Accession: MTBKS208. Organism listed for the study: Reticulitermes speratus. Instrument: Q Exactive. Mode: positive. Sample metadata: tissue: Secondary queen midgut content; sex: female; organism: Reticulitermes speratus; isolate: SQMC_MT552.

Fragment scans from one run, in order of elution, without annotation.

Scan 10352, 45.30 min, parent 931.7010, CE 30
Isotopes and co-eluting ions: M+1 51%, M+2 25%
+++, 30-70%: m/z 65.9069
++++, >70%: m/z 142.8251, 151.9684, 223.1465, 363.4451, 371.3039, 445.8422, 468.3857, 582.8794, 829.5438

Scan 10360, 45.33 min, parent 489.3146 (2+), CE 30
+, <10%: m/z 69.1584, 75.6880, 87.0447, 118.5953, 126.0427, 239.7938, 370.0666, 384.8450, 406.6643, 478.9442, 785.2228
++, 10-30%: m/z 91.5894, 91.5944
+++, 30-70%: m/z 177.1127
++++, >70%: m/z 89.0605, 133.0864

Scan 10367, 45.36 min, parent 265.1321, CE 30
+, <10%: m/z 78.9978, 87.0448, 112.8966, 120.9813, 149.0232, 164.0320, 181.0388, 181.1020, 223.0865
++, 10-30%: m/z 102.9708, 127.0732, 139.0553, 139.0729, 145.0175, 205.0753
+++, 30-70%: m/z 97.0083, 163.0283
++++, >70%: m/z 84.9605

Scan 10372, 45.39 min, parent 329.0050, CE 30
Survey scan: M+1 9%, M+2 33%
+, <10%: m/z 174.9924, 176.9894, 227.0171
++, 10-30%: m/z 159.0426, 184.9699
++++, >70%: m/z 98.9848

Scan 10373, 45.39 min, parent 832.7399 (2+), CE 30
++, 10-30%: m/z 187.4601, 239.0954, 242.8441, 265.2531, 297.8024, 299.0616, 356.0717, 383.8166, 470.7885, 534.2872, 534.4599, 561.4909, 1330.4763
+++, 30-70%: m/z 355.0713, 601.5186, 602.5262
++++, >70%: m/z 533.4573, 535.4744

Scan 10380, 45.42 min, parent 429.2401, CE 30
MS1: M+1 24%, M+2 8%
+++, 30-70%: m/z 50.1963, 53.7619, 55.8853, 62.2896, 67.1891, 88.6169, 91.4329, 92.4981, 210.8173, 328.0820, 403.5043
++++, >70%: m/z 91.5923, 327.0781

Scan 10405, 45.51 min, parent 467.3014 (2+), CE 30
+, <10%: m/z 73.0295, 85.7511, 101.8609, 102.0682, 142.1223, 143.0720, 149.1177, 155.0998, 201.3516, 555.5323, 747.4084
++, 10-30%: m/z 80.0554, 87.0447, 124.0811
+++, 30-70%: m/z 91.5943, 177.1125
++++, >70%: m/z 89.0607, 133.0864

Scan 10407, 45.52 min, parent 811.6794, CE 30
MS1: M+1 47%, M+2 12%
+++, 30-70%: m/z 59.9709, 80.9403, 81.9088, 95.0860, 119.0764, 126.1069, 150.8116, 266.8409, 402.1611
++++, >70%: m/z 811.6743

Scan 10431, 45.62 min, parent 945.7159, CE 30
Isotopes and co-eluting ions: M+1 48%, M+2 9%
+++, 30-70%: m/z 116.9035, 214.1962
++++, >70%: m/z 223.9245, 739.8848, 858.8370

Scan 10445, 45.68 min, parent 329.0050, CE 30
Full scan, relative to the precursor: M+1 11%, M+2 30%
+, <10%: m/z 174.9930, 176.9901, 227.0170
++, 10-30%: m/z 159.0419, 184.9699
++++, >70%: m/z 98.9848

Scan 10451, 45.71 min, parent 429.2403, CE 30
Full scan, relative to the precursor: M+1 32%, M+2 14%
+++, 30-70%: m/z 63.0963, 68.9852, 87.0667
++++, >70%: m/z 134.8205, 317.9846, 379.8342

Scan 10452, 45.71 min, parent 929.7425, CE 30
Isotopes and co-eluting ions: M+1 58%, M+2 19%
+++, 30-70%: m/z 164.0269, 242.0027, 244.2346, 501.4173, 599.0464
++++, >70%: m/z 771.6021

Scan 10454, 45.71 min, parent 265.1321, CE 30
+, <10%: m/z 59.0501, 78.9978, 87.0448, 112.8966, 120.9812, 149.0240, 181.1025, 223.0858
++, 10-30%: m/z 102.9710, 127.0733, 139.0553, 139.0727, 145.0175, 181.0388, 205.0745
+++, 30-70%: m/z 97.0083, 163.0282
++++, >70%: m/z 84.9606

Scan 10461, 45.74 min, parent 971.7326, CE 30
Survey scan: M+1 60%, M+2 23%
++++, >70%: m/z 68.9264, 115.0539, 136.1030, 299.1236, 467.7833

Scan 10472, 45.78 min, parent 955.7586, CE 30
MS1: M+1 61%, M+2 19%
+++, 30-70%: m/z 95.0864, 127.0511, 251.8958, 347.9168, 426.4767, 475.3026, 616.7646, 798.6261
++++, >70%: m/z 515.3674, 797.6221

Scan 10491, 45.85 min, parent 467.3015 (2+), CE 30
+, <10%: m/z 73.0139, 73.0287, 99.5578, 142.0166, 149.1176, 151.0279, 155.0996, 212.4964, 228.2204, 291.0582
++, 10-30%: m/z 80.0554, 87.0448, 91.5934, 102.0680, 862.7211
+++, 30-70%: m/z 177.1124
++++, >70%: m/z 89.0606, 133.0863

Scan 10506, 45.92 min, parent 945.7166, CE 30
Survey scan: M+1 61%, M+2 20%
++++, >70%: m/z 155.8554, 501.3538, 599.0460, 602.8742, 612.0005

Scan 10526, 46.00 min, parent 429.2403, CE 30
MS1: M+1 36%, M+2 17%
+++, 30-70%: m/z 87.0829, 150.0321, 187.0516
++++, >70%: m/z 327.0777

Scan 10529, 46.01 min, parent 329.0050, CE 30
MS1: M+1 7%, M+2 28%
+, <10%: m/z 116.9955, 174.9922, 176.9893, 227.0170
++, 10-30%: m/z 159.0420, 184.9698
++++, >70%: m/z 98.9848

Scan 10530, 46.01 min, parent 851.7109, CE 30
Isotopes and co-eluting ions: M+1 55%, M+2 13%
++, 10-30%: m/z 713.4191
+++, 30-70%: m/z 240.9243, 709.2068, 849.1959
++++, >70%: m/z 851.7073

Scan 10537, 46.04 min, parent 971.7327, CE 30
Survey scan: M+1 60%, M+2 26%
++++, >70%: m/z 410.0327, 564.8358, 705.2675, 737.7125

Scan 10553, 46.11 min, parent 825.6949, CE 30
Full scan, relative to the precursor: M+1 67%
++, 10-30%: m/z 71.0864, 81.0711, 82.0856, 95.0861, 95.1262, 121.1016, 180.9536, 246.9172, 476.2813, 571.4653, 670.4880
+++, 30-70%: m/z 521.4540
++++, >70%: m/z 825.6909

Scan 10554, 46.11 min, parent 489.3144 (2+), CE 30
+, <10%: m/z 91.5947, 107.0710, 124.5832, 127.8133, 145.6299, 170.9322, 327.2550, 536.3458, 547.8732, 835.8242
++, 10-30%: m/z 73.0290, 80.0555, 87.0448, 149.1176, 155.0986
+++, 30-70%: m/z 133.0864, 177.1126
++++, >70%: m/z 89.0605

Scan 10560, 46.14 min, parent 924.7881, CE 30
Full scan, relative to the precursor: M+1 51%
+++, 30-70%: m/z 68.0050, 149.8721, 205.0299, 307.9182
++++, >70%: m/z 83.0864, 95.0858, 292.6857, 391.2684, 455.1834, 524.8582

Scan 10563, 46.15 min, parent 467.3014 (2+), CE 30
+, <10%: m/z 71.3863, 73.0292, 105.0220, 119.3343, 124.0812, 139.4783, 145.2048, 221.1393, 248.1643, 252.4317
++, 10-30%: m/z 87.0450, 91.5932, 149.1179, 155.0988, 177.1125
++++, >70%: m/z 89.0605, 133.0864

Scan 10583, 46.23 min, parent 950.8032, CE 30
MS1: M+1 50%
+++, 30-70%: m/z 67.0551, 113.9398, 422.1505, 639.6959
++++, >70%: m/z 81.0709

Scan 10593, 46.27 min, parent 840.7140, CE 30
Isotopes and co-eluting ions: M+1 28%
++, 10-30%: m/z 73.8829, 90.9670, 183.2322, 406.7911
++++, >70%: m/z 840.7178

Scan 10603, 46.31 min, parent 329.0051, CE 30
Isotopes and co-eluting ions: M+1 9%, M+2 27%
+, <10%: m/z 159.0417, 174.9931, 176.9900, 184.9695, 227.0155
++++, >70%: m/z 98.9848

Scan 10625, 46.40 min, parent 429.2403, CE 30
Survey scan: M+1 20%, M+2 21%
+++, 30-70%: m/z 50.6758, 52.7264, 61.5059, 63.6878, 91.5902, 120.0581, 182.5680
++++, >70%: m/z 91.5951, 327.0781

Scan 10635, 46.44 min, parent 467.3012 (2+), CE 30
+, <10%: m/z 75.5619, 124.0811, 138.1463, 252.8548, 306.0228, 478.1291, 503.7043, 589.1395, 678.9092, 781.8855
++, 10-30%: m/z 73.0290, 80.0554, 87.0445, 91.5905, 102.0686
+++, 30-70%: m/z 177.1124
++++, >70%: m/z 89.0606, 133.0864

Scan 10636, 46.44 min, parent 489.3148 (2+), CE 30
+, <10%: m/z 77.2379, 98.9581, 153.3692, 221.6747, 226.8695, 253.0868
++, 10-30%: m/z 73.0293, 87.0448, 91.5928, 102.0676, 117.4918, 149.1183, 155.0997, 251.0889, 958.6921
+++, 30-70%: m/z 177.1124
++++, >70%: m/z 89.0606, 133.0863

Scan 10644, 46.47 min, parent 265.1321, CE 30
+, <10%: m/z 59.0501, 87.0448, 112.8964, 120.9813, 149.0239, 181.1022, 223.0863, 265.1345
++, 10-30%: m/z 102.9711, 127.0732, 139.0551, 139.0728, 145.0174, 181.0386, 205.0751
+++, 30-70%: m/z 97.0083, 163.0283
++++, >70%: m/z 84.9606

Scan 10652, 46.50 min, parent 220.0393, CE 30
++, 10-30%: m/z 73.1039
+++, 30-70%: m/z 95.0862, 99.0440, 101.0603, 103.0396, 161.1328, 181.7825, 212.1361
++++, >70%: m/z 90.9775, 205.1594

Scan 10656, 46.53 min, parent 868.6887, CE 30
+++, 30-70%: m/z 61.7296, 81.5655, 85.8320, 89.9434, 123.3530
++++, >70%: m/z 91.5946, 345.0009, 637.0972

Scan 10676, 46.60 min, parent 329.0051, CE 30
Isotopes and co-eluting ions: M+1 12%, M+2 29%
+, <10%: m/z 174.9926, 176.9899, 227.0155
++, 10-30%: m/z 159.0421, 184.9698
++++, >70%: m/z 98.9848

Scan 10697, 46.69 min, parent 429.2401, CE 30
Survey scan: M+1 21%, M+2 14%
++, 10-30%: m/z 68.9778
+++, 30-70%: m/z 107.0325, 111.9759, 139.8616, 405.8457, 411.7033
++++, >70%: m/z 327.0778

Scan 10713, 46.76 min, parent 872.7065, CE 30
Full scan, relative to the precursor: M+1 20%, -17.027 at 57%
+++, 30-70%: m/z 61.0523
++++, >70%: m/z 194.0401, 437.3631, 568.5250

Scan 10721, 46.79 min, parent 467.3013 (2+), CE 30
+, <10%: m/z 69.5217, 80.0550, 94.1061, 102.0686, 124.0300, 134.2832, 155.0860, 155.0993, 237.1471, 630.2308, 683.1761
++, 10-30%: m/z 87.0448, 91.5935, 124.0809, 131.0704
+++, 30-70%: m/z 177.1125
++++, >70%: m/z 89.0605, 133.0865

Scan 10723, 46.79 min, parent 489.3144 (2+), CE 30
+, <10%: m/z 89.7335, 150.2755, 202.9142, 244.8155
++, 10-30%: m/z 70.7931, 80.0553, 87.0446, 102.0682, 177.1125, 314.9863, 327.2519, 392.9866, 821.3544
+++, 30-70%: m/z 91.5918
++++, >70%: m/z 89.0606, 133.0863

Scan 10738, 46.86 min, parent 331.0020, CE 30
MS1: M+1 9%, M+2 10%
+, <10%: m/z 100.9888, 120.0451, 248.9016, 258.2420, 275.2565
++, 10-30%: m/z 159.0423, 176.9899
++++, >70%: m/z 98.9848

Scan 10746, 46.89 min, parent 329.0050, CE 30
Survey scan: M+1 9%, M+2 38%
+, <10%: m/z 159.0422, 174.9924, 176.9895, 227.0171
++, 10-30%: m/z 184.9700
++++, >70%: m/z 98.9849

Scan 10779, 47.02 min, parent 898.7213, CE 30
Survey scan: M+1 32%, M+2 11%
+++, 30-70%: m/z 67.9746, 74.8839, 80.6464, 80.6704, 91.1696
++++, >70%: m/z 91.5942

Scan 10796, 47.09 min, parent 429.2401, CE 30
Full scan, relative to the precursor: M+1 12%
+++, 30-70%: m/z 58.0341, 280.7611, 294.1392, 374.7827
++++, >70%: m/z 247.2115, 327.0788, 374.8308, 375.8870

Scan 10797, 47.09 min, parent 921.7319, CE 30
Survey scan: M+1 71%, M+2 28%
++++, >70%: m/z 88.9887, 507.7440, 639.7122, 741.4713, 799.2919

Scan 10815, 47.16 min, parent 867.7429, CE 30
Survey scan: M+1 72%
++, 10-30%: m/z 97.1016, 123.7778, 249.6373
+++, 30-70%: m/z 91.5972, 585.4845
++++, >70%: m/z 91.5908, 867.7365

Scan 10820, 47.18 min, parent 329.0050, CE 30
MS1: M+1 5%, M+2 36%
+, <10%: m/z 174.9923, 176.9897, 184.9700, 227.0168
++, 10-30%: m/z 159.0423
++++, >70%: m/z 98.9849

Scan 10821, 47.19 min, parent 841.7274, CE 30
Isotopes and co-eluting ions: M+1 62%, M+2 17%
++, 10-30%: m/z 94.0150
+++, 30-70%: m/z 81.0705, 85.1011, 95.0867, 140.0531, 806.9582
++++, >70%: m/z 841.7217

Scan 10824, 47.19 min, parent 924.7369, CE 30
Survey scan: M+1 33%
++, 10-30%: m/z 67.1369, 79.8577, 125.7670, 276.7172, 399.9261
++++, >70%: m/z 91.5897, 91.5961

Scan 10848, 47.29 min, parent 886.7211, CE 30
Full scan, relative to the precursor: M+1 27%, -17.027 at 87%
++++, >70%: m/z 88.0338, 92.9894, 162.9826, 263.9716

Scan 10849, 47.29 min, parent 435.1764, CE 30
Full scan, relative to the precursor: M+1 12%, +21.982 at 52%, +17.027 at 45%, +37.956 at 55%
++, 10-30%: m/z 57.0345, 67.9683, 78.9392, 109.9847, 117.9538, 141.8132, 151.9260, 219.2719
+++, 30-70%: m/z 75.0448
++++, >70%: m/z 93.0556

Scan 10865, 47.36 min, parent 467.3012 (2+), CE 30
+, <10%: m/z 71.9345, 73.0294, 74.0349, 74.5768, 80.2649, 90.0030, 121.6793
++, 10-30%: m/z 87.0444, 91.5926, 102.0683, 134.0894, 155.1003, 167.8513, 670.3199, 735.4258
+++, 30-70%: m/z 177.1126
++++, >70%: m/z 89.0606, 133.0864

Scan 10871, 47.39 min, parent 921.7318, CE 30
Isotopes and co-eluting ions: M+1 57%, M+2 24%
++++, >70%: m/z 121.8925, 254.2714, 390.2964, 495.8847

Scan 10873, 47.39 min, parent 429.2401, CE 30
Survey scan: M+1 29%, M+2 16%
+++, 30-70%: m/z 59.9053, 104.9241, 199.1044
++++, >70%: m/z 327.0791

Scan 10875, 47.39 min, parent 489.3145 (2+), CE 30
++, 10-30%: m/z 71.3994, 74.6937, 78.5091, 80.0551, 93.7860, 97.4496, 102.0682, 107.0713, 113.7403, 134.0894, 385.5207
+++, 30-70%: m/z 87.0446, 91.5925, 177.1125
++++, >70%: m/z 89.0603, 133.0863

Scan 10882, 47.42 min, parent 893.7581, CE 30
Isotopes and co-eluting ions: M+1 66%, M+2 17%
++++, >70%: m/z 67.0554, 86.0961, 99.9908, 170.9619, 401.4926

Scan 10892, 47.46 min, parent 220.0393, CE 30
++, 10-30%: m/z 76.9664, 82.9965, 158.0144
+++, 30-70%: m/z 71.0500, 99.0449, 101.0601, 103.0397, 113.0605, 118.9431, 136.9533, 153.9561, 161.8219, 194.1884, 203.1429, 205.1598
++++, >70%: m/z 90.9775

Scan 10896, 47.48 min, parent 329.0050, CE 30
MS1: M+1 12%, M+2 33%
+, <10%: m/z 116.9951, 174.9924, 176.9897, 227.0163
++, 10-30%: m/z 159.0421, 184.9696
++++, >70%: m/z 98.9848

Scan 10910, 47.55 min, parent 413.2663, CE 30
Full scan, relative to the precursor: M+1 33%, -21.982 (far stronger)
+, <10%: m/z 64.9434, 122.0360, 186.9359, 188.8304, 198.8972, 210.9710, 277.9297
++, 10-30%: m/z 208.9567
+++, 30-70%: m/z 226.9670, 311.0612
++++, >70%: m/z 251.0033, 269.0139

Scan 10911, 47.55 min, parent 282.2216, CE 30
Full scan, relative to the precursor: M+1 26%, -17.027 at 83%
+, <10%: m/z 86.9603, 109.9311, 121.1012, 146.9766, 151.9558, 215.8828, 223.0612, 225.0436
++++, >70%: m/z 282.2216

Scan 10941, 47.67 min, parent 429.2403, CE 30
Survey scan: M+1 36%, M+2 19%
+++, 30-70%: m/z 103.1293, 119.0742, 138.1616, 339.1327
++++, >70%: m/z 327.0782
